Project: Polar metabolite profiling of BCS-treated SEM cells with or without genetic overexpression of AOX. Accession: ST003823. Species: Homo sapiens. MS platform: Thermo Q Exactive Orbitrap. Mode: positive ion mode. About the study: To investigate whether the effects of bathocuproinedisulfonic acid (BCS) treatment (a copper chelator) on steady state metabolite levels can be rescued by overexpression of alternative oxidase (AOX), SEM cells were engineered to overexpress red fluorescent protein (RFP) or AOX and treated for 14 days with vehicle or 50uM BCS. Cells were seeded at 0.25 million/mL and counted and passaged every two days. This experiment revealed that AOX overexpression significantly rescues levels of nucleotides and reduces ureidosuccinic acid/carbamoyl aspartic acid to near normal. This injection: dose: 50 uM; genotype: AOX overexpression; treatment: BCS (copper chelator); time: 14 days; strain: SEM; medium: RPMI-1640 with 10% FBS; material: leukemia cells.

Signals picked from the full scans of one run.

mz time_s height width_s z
123.080 125 4.0e5 18 -
114.037 125 3.8e5 7 -
393.157 125 3.6e5 6 -
288.216 125 3.2e5 9 -
91.054 125 3.1e5 6 -
233.078 125 2.9e5 6 -
220.132 125 2.9e5 7 -
161.164 125 2.5e5 92 -
153.090 125 2.3e5 12 -
508.374 125 2.3e5 9 -
480.342 125 2.3e5 6 -
139.075 125 2.2e5 6 -
510.354 125 1.9e5 7 -
175.132 125 1.7e5 7 -
241.143 125 1.4e5 7 -
111.080 125 1.3e5 9 -
801.676 125 1.2e5 15 -
258.205 126 6.0e5 7 -
252.059 126 3.6e5 6 -
608.384 126 2.2e5 6 -
117.054 126 2.2e5 6 -
169.085 126 2.2e5 13 -
494.322 126 2.1e5 7 -
298.221 126 1.9e5 6 -
285.093 126 1.8e5 21 -
482.358 126 1.8e5 6 -
210.148 126 1.7e5 9 -
286.200 126 1.6e5 13 -
286.211 126 1.5e5 7 -
179.106 126 1.4e5 9 -
168.138 126 1.3e5 19 -
111.091 126 1.2e5 18 -
371.313 126 1.0e5 9 -
281.195 128 4.7e5 7 -
564.354 128 3.3e5 7 -
191.127 128 2.8e5 7 -
274.201 128 2.2e5 9 -
199.169 128 2.2e5 13 -
310.110 128 2.1e5 10 -
230.117 128 2.1e5 7 -
186.148 128 2.0e5 15 -
223.117 128 1.9e5 6 -
371.324 128 1.9e5 7 -
205.085 128 1.2e5 29 -
520.331 129 5.3e5 9 -
274.273 129 5.1e5 12 -
183.101 129 3.9e5 9 -
974.739 129 3.0e5 25 -
299.195 129 2.9e5 7 -
253.104 129 2.7e5 106 -
155.106 129 2.4e5 21 -
395.992 129 2.4e5 7 -
413.020 129 2.4e5 7 -
174.112 129 2.4e5 6 -
136.112 129 2.1e5 77 -
513.113 129 1.8e5 7 -
170.096 129 1.8e5 1086 -
214.143 129 1.8e5 15 -
97.064 129 1.7e5 16 -
125.096 129 1.2e5 21 -
209.153 131 6.0e5 21 -
180.101 131 5.2e5 9 -
245.174 131 5.1e5 7 -
294.154 131 4.2e5 7 -
124.112 131 3.4e5 7 -
227.177 131 3.4e5 7 -
202.180 131 2.7e5 9 -
138.127 131 2.7e5 7 -
173.132 131 2.7e5 9 -
190.158 131 2.2e5 6 -
282.145 131 2.1e5 6 -
347.251 131 2.1e5 6 -
72.044 131 1.7e5 10 -
817.699 131 1.4e5 18 -
83.085 131 1.4e5 9 -
213.159 131 1.2e5 24 -
277.127 132 3.1e5 7 -
238.044 132 2.5e5 7 -
247.087 132 2.5e5 12 -
191.142 132 2.4e5 15 -
414.298 132 2.1e5 7 -
346.155 132 1.8e5 10 -
300.288 132 1.7e5 13 -
223.153 134 4.0e5 7 -
432.308 134 3.3e5 9 -
450.319 134 3.2e5 9 -
517.119 134 2.8e5 7 -
267.180 134 2.3e5 7 -
165.102 134 2.1e5 10 -
208.112 134 2.0e5 9 -
499.098 134 1.8e5 6 -
327.981 134 1.7e5 6 -
185.128 134 1.3e5 92 -
165.031 135 1.7e5 6 -
128.070 135 1.1e5 84 -
139.075 135 8.7e4 13 -
515.411 135 8.6e4 21 -
251.175 137 4.3e5 7 -
451.060 137 3.7e5 7 -
249.134 137 2.5e5 6 -
165.112 137 2.5e5 7 -
518.003 137 2.3e5 7 -
149.132 137 2.2e5 9 -
156.138 137 2.1e5 16 -
167.143 137 2.0e5 6 -
395.397 137 1.8e5 7 -
153.102 137 1.6e5 10 -
147.091 137 1.1e5 66 -
754.526 137 1.1e5 29 -
357.236 138 5.5e5 7 -
179.127 138 4.9e5 6 -
313.966 138 4.5e5 6 -
233.124 138 4.3e5 7 -
265.164 138 2.8e5 7 -
156.080 138 2.7e5 10 -
219.056 138 2.6e5 4 -
555.040 138 2.4e5 6 -
213.148 138 1.9e5 6 -
318.124 138 1.5e5 6 -
155.117 138 1.5e5 9 -
200.128 138 1.5e5 13 -
126.091 138 1.3e5 10 -
313.174 138 1.3e5 9 -
154.122 138 1.2e5 13 -
156.101 138 1.1e5 20 -
193.133 138 8.1e4 33 -
262.150 140 5.7e5 4 -
196.096 140 5.7e5 6 -
367.004 140 5.6e5 4 -
260.185 140 5.5e5 7 -
242.174 140 5.3e5 7 -
174.148 140 5.3e5 7 -
152.143 140 3.8e5 4 -
352.130 140 3.7e5 4 -
167.106 140 3.4e5 7 -
186.112 140 2.9e5 9 -
246.169 140 2.6e5 6 -
298.163 140 2.4e5 9 -
244.154 140 2.1e5 7 -
152.107 140 2.1e5 13 -
305.155 140 1.9e5 4 -
209.138 140 1.9e5 7 -
135.116 140 1.9e5 6 -
153.127 140 1.8e5 4 -
142.122 140 1.7e5 16 -
260.148 140 1.5e5 12 -
136.075 140 1.4e5 13 -
185.117 140 1.4e5 12 -
125.107 140 1.1e5 11 -
179.106 140 1.0e5 6 -
159.112 140 9.6e4 10 -
171.101 140 9.6e4 6 -
184.060 140 9.4e4 9 -
153.138 140 8.6e4 13 -
335.104 141 6.1e5 4 -
133.086 141 5.9e5 9 -
177.112 141 4.0e5 9 -
191.091 141 1.8e5 4 -
194.117 141 1.7e5 108 -
129.102 141 1.6e5 98 -
437.044 141 1.4e5 4 -
190.107 141 1.4e5 130 -
140.107 141 1.4e5 16 -
160.133 141 1.3e5 27 -
119.089 141 7.7e4 87 -
212.149 143 5.1e5 14 -
184.133 143 3.4e5 11 -
183.112 143 2.4e5 12 -
231.170 143 1.4e5 14 -
132.102 143 1.1e5 15 -
354.335 143 9.3e4 17 -
142.086 143 8.7e4 63 -
283.029 146 1.4e5 18 -
187.144 146 6.1e4 17 -
121.076 147 2.4e5 14 -
139.086 147 2.3e5 17 -
139.123 147 1.8e5 20 -
90.091 147 1.4e5 92 -
213.087 147 1.3e5 12 -
211.045 147 8.9e4 17 -
224.164 147 7.5e4 47 -
725.551 147 7.0e4 27 -
798.532 147 5.3e4 8 -
872.700 147 4.3e4 24 -
870.684 149 4.4e4 14 -
256.092 150 1.2e5 17 -
190.097 150 7.7e4 14 -
189.196 150 7.1e4 84 -
281.139 150 5.5e4 65 -
214.107 152 1.6e5 18 -
360.360 152 7.7e4 27 -
123.040 152 5.4e4 54 -
164.066 152 3.9e4 11 -
169.122 152 3.9e4 15 -
181.026 153 5.6e5 12 -
169.097 153 2.3e5 15 -
124.075 153 2.3e5 14 -
198.052 153 1.9e5 12 -
270.096 153 8.6e4 15 -
250.050 153 7.9e4 30 -
